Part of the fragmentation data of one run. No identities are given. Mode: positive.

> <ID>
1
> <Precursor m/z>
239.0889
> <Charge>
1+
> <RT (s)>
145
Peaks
84.081 [9%];
97.065 [4%];
126.055 [5%];
179.070 [5%];
190.903 [4%];
194.117 [6%];
195.049 [4%];
195.092 [5%];
239.089 [100%]

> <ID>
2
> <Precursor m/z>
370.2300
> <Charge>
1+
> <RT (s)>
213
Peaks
70.065 [2%];
72.081 [1%];
79.054 [1%];
81.070 [2%];
84.081 [3%];
85.084 [1%];
115.880 [1%];
266.268 [2%];
279.156 [2%];
351.212 [2%];
352.215 [2%];
370.227 [100%]

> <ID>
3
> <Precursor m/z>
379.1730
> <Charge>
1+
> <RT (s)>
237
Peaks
57.013 [2%];
72.081 [4%];
81.070 [3%];
84.081 [6%];
93.070 [3%];
95.049 [2%];
95.086 [3%];
105.070 [3%];
125.096 [3%];
133.101 [3%];
136.062 [3%];
279.699 [3%];
360.223 [3%];
360.274 [4%];
379.171 [100%]

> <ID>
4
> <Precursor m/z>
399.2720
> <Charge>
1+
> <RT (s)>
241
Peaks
67.054 [2%];
79.054 [3%];
81.070 [4%];
84.081 [2%];
86.097 [3%];
93.070 [3%];
95.085 [3%];
105.070 [3%];
107.086 [3%];
109.101 [3%];
119.085 [3%];
121.101 [2%];
133.101 [2%];
145.122 [2%];
159.117 [2%];
186.135 [2%];
199.095 [2%];
293.110 [3%];
381.224 [4%];
381.269 [2%];
399.272 [100%]

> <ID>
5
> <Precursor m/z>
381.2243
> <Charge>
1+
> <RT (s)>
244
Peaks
67.054 [2%];
69.070 [2%];
71.086 [1%];
81.070 [2%];
84.081 [2%];
95.085 [3%];
99.080 [1%];
105.070 [1%];
107.085 [1%];
109.064 [1%];
135.116 [1%];
177.127 [2%];
195.100 [1%];
223.210 [1%];
233.115 [1%];
287.154 [1%];
338.746 [1%];
381.224 [100%]

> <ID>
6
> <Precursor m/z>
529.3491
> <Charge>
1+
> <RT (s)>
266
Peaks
66.050 [7%];
70.066 [8%];
81.070 [14%];
236.149 [18%];
322.342 [8%];
498.853 [8%];
511.285 [11%];
529.351 [100%]

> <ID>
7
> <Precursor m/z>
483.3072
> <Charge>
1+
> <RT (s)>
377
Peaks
67.055 [60%];
81.070 [95%];
84.081 [91%];
185.868 [73%];
318.124 [81%];
404.279 [100%]

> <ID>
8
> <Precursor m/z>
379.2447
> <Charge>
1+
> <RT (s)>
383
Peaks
69.070 [10%];
70.065 [8%];
95.085 [14%];
107.085 [6%];
116.070 [10%];
119.086 [9%];
301.055 [6%];
358.860 [7%];
379.241 [100%]

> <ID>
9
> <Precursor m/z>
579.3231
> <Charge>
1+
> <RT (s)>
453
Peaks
90.101 [7%];
538.297 [100%];
539.305 [11%];
556.307 [46%]

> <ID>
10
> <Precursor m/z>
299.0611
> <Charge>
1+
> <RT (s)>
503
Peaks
50.040 [5%];
281.052 [7%];
283.030 [13%];
284.032 [7%];
299.061 [100%]

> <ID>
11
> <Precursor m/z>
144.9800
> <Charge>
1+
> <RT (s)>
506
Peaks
62.929 [22%];
103.955 [10%];
121.966 [100%];
144.982 [4%]

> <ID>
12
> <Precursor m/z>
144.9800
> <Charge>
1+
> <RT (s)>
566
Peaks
62.929 [21%];
103.955 [10%];
121.966 [100%];
144.982 [4%]

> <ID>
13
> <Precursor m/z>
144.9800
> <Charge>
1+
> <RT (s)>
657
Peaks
62.929 [20%];
103.955 [11%];
121.966 [100%];
144.982 [5%]

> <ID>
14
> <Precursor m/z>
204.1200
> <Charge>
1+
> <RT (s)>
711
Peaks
72.937 [8%];
112.967 [13%];
113.963 [100%];
122.071 [6%];
130.977 [5%];
131.974 [34%];
154.990 [8%]

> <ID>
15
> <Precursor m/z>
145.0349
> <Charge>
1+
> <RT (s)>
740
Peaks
62.929 [5%];
84.960 [29%];
97.008 [9%];
102.970 [5%];
121.966 [24%];
122.019 [100%]

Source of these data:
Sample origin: Mus musculus
Mass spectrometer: Q Exactive
Extract: methanol-water (1:1)
Time: pre sleep deprivation
Sleep: sleep deprivation
Strain: C57BL/6N
Material: stool
Method: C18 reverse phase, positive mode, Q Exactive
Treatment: BBS (control)
Latitude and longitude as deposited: 42.06 N, 87.67 W
Dataset: ONR Primary - Stool
Tags: sleep, GNPS, ONR, Stool, Metabolomics
